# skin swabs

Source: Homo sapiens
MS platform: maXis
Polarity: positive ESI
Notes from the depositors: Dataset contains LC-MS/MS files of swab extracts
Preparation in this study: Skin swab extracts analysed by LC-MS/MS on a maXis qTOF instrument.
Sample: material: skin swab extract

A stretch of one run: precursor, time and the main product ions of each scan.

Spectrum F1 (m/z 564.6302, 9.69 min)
133.982 <9>, 227.201 <9>, 228.116 <11>, 239.293 <7>, 254.820 <4>, 266.983 <9>, 281.303 <9>, 282.275 <10>, 296.325 <8>, 298.340 <14>, 299.313 <7>, 299.348 <11>, 305.044 <2>, 310.303 <12>, 310.332 <5>, 326.325 <4>, 359.282 <2>, 397.303 <7>, 403.981 <7>, 491.168 <9>, 503.247 <8>, 506.339 <5>, 562.395 <6>, 562.624 <13>, 562.822 <3>, 563.064 <6>, 564.637 <100>

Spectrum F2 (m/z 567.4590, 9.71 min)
123.125 <4>, 139.050 <6>, 172.138 <3>, 179.086 <4>, 228.121 <7>, 281.289 <3>, 282.284 <5>, 289.803 <2>, 298.336 <3>, 309.325 <3>, 310.307 <5>, 311.307 <5>, 312.081 <2>, 312.349 <4>, 327.325 <3>, 450.332 <2>, 508.570 <3>, 528.861 <1>, 546.965 <3>, 564.636 <25>, 564.993 <3>, 565.078 <3>, 565.463 <3>, 565.506 <4>, 565.559 <2>, 565.616 <14>, 565.643 <16>, 567.456 <100>

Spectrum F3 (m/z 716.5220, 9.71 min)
99.078 <19>, 101.096 <14>, 115.115 <17>, 116.103 <23>, 117.093 <36>, 173.151 <100>, 174.159 <24>, 175.130 <25>, 206.138 <14>, 214.152 <37>, 231.195 <63>, 232.207 <16>, 235.160 <14>, 243.172 <36>, 250.195 <14>, 251.179 <14>, 256.172 <14>, 272.193 <23>, 301.208 <16>, 311.221 <21>, 348.295 <22>, 365.292 <15>, 377.199 <16>, 387.272 <16>, 428.301 <12>, 485.327 <13>, 503.354 <13>, 513.951 <17>, 546.360 <15>, 598.511 <16>, 601.414 <26>, 619.430 <13>, 659.472 <17>, 675.483 <21>, 685.752 <22>, 713.416 <17>

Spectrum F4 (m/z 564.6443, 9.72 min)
109.100 <7>, 229.082 <5>, 229.124 <5>, 267.262 <4>, 268.270 <5>, 281.292 <5>, 282.274 <6>, 296.325 <6>, 298.339 <8>, 299.311 <13>, 311.872 <4>, 312.321 <6>, 314.338 <7>, 322.006 <6>, 327.342 <10>, 350.298 <5>, 359.097 <3>, 359.137 <3>, 362.233 <3>, 380.180 <5>, 462.711 <2>, 476.051 <6>, 516.331 <5>, 524.997 <7>, 527.403 <7>, 562.602 <10>, 564.642 <100>

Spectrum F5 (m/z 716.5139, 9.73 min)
81.028 <17>, 115.111 <88>, 117.090 <12>, 131.104 <14>, 173.153 <100>, 175.136 <12>, 191.163 <12>, 206.140 <12>, 214.155 <39>, 217.183 <12>, 231.204 <14>, 232.196 <14>, 233.172 <23>, 235.181 <17>, 256.174 <15>, 272.196 <15>, 277.936 <11>, 301.712 <32>, 311.223 <13>, 312.221 <17>, 327.753 <16>, 328.822 <16>, 359.258 <14>, 387.328 <18>, 405.313 <13>, 411.418 <12>, 429.274 <13>, 430.306 <22>, 501.331 <16>, 545.371 <12>, 559.390 <16>, 601.439 <14>, 604.555 <11>, 613.481 <15>, 619.438 <19>, 648.127 <12>

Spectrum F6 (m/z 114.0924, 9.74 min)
113.074 <38>, 113.137 <4>, 114.091 <100>, 114.315 <5>

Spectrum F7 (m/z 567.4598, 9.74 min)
228.124 <29>, 267.276 <12>, 268.284 <8>, 282.276 <9>, 282.831 <15>, 298.344 <12>, 299.313 <14>, 310.294 <10>, 311.315 <9>, 312.332 <14>, 313.346 <18>, 314.336 <8>, 321.230 <13>, 344.169 <9>, 359.220 <9>, 364.092 <12>, 402.103 <8>, 459.184 <7>, 508.582 <7>, 524.958 <9>, 526.893 <5>, 556.154 <5>, 564.417 <6>, 564.568 <11>, 564.636 <100>, 565.334 <10>, 565.467 <4>, 565.513 <7>, 565.546 <10>, 565.648 <51>, 565.898 <9>, 567.452 <44>

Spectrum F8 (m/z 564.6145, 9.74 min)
142.104 <11>, 228.119 <100>, 242.126 <53>, 253.184 <40>, 282.266 <59>, 282.298 <30>, 286.048 <52>, 298.346 <17>, 299.339 <43>, 310.310 <78>, 310.782 <13>, 323.017 <35>, 324.002 <20>, 328.332 <25>, 330.743 <24>, 341.999 <36>, 355.990 <21>, 360.222 <49>, 361.988 <9>, 371.160 <45>, 371.864 <47>, 525.283 <25>, 529.485 <18>, 557.999 <20>, 561.433 <32>, 561.522 <36>, 561.598 <23>, 562.544 <33>, 562.572 <42>, 562.613 <91>

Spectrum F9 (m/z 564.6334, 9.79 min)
82.945 <11>, 228.113 <5>, 229.130 <5>, 244.096 <6>, 267.267 <4>, 282.289 <8>, 283.280 <7>, 286.032 <4>, 297.325 <6>, 298.345 <4>, 309.338 <9>, 310.311 <18>, 312.355 <6>, 357.152 <9>, 396.992 <5>, 404.178 <8>, 479.399 <6>, 491.164 <2>, 500.798 <5>, 502.452 <6>, 506.988 <1>, 508.579 <6>, 516.981 <7>, 522.604 <9>, 561.356 <5>, 562.405 <6>, 564.639 <100>

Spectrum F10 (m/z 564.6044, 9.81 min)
198.960 <6>, 205.093 <7>, 206.143 <6>, 229.125 <5>, 263.226 <4>, 267.265 <8>, 281.291 <14>, 281.880 <8>, 282.273 <10>, 292.047 <8>, 293.119 <5>, 294.061 <8>, 310.318 <7>, 312.330 <3>, 362.952 <13>, 364.976 <4>, 365.247 <3>, 365.277 <3>, 372.902 <11>, 403.981 <8>, 445.952 <7>, 467.063 <7>, 479.461 <4>, 489.173 <8>, 521.761 <7>, 529.033 <6>, 529.732 <4>, 562.404 <7>, 564.606 <100>

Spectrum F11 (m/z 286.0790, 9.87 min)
170.025 <8>, 187.113 <11>, 189.179 <9>, 224.977 <7>, 226.108 <12>, 228.119 <100>, 229.126 <25>, 267.189 <8>

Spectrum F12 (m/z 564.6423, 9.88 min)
96.923 <8>, 140.067 <7>, 154.084 <1>, 197.075 <6>, 218.101 <5>, 228.119 <4>, 229.120 <5>, 256.820 <7>, 267.022 <6>, 267.273 <8>, 269.279 <6>, 281.287 <9>, 281.844 <7>, 282.281 <4>, 298.340 <14>, 299.304 <6>, 299.347 <6>, 300.307 <3>, 302.998 <4>, 310.301 <6>, 311.309 <4>, 333.843 <6>, 388.211 <4>, 503.331 <8>, 518.745 <2>, 526.384 <4>, 546.414 <6>, 561.394 <4>, 562.326 <1>, 562.586 <3>, 563.048 <1>, 564.638 <100>

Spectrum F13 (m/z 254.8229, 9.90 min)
80.945 <100>, 82.945 <40>, 138.912 <42>, 140.904 <90>, 171.992 <46>, 180.053 <26>, 196.866 <77>, 214.158 <24>, 237.240 <28>, 249.961 <47>

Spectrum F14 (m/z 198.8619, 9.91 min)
80.947 <100>, 136.972 <16>, 140.073 <17>, 155.959 <20>, 182.948 <11>

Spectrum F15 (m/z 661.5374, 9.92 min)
95.084 <3>, 184.983 <7>, 185.178 <5>, 210.888 <6>, 215.159 <5>, 228.117 <15>, 238.017 <8>, 258.818 <2>, 281.875 <4>, 323.869 <6>, 351.190 <2>, 419.814 <5>, 430.690 <4>, 439.363 <10>, 439.395 <10>, 444.921 <5>, 457.726 <2>, 460.786 <5>, 461.374 <8>, 495.397 <5>, 504.286 <4>, 518.598 <2>, 537.423 <6>, 561.588 <2>, 633.063 <7>, 657.583 <5>, 659.507 <8>, 659.936 <7>, 661.536 <100>

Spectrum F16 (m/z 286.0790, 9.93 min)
80.949 <65>, 172.032 <28>, 188.128 <22>, 203.089 <35>, 216.921 <22>, 224.202 <26>, 228.119 <100>, 271.156 <29>, 284.061 <26>

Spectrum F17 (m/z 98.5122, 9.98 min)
77.998 <30>, 79.001 <38>, 82.998 <17>, 87.005 <100>, 88.008 <46>, 89.001 <8>, 92.961 <13>, 96.012 <24>, 97.003 <24>

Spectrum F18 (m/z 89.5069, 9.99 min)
77.999 <34>, 79.001 <9>, 82.994 <12>, 86.005 <8>, 87.003 <100>, 88.003 <9>

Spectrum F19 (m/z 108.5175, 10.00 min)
77.999 <31>, 80.935 <27>, 81.940 <30>, 87.003 <99>, 89.008 <40>, 89.039 <6>, 90.949 <17>, 98.015 <100>, 99.949 <42>
